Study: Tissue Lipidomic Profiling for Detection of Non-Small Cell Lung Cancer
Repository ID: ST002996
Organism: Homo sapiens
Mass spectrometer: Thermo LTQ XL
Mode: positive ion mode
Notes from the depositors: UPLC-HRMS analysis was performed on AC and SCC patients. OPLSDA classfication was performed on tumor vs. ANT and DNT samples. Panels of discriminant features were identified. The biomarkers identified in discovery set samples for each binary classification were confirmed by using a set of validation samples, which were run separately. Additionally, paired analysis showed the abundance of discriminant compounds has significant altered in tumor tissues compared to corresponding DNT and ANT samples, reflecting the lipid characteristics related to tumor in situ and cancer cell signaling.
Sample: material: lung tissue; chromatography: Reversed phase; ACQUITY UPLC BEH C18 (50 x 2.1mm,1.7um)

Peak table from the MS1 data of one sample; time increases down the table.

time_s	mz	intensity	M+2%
457	700.5267	5.5e7	-
459	760.6575	2.2e7	-
459	760.6425	1.7e7	-
462	792.5531	5.8e7	-
464	810.6009	1.3e9	-
464	836.6154	5.9e7	18
464	768.5526	2.5e7	13
464	770.6053	1.5e7	-
466	757.6213	7.0e7	13
468	783.6371	5.6e7	12
468	738.5426	5.2e7	12
468	794.5673	3.2e7	12
470	809.6524	1.6e8	12
470	782.6048	2.8e7	-
472	750.5428	1.9e8	15
472	818.6042	1.7e7	-
474	794.6049	1.6e8	17
476	812.6150	2.8e8	14
476	776.5583	1.8e7	-
478	840.5738	2.0e8	15
478	726.5424	5.2e7	-
481	786.5245	2.9e7	9
481	786.5418	2.0e7	-
483	786.6005	4.6e9	13
487	692.5216	3.2e7	9
489	738.5427	1.4e8	12
489	540.5349	6.6e7	9
489	808.5822	2.0e7	-
491	748.5847	1.2e8	13
491	809.6520	6.9e7	13
491	728.6024	2.2e7	14
491	764.5589	1.3e7	18
493	820.6205	4.1e7	-
495	718.5380	3.7e8	12
497	796.6207	1.8e8	15
497	865.5791	1.4e7	-
500	768.5543	1.1e9	13
500	733.6214	1.9e8	12
500	882.6055	2.5e7	14
500	627.5342	1.8e7	12
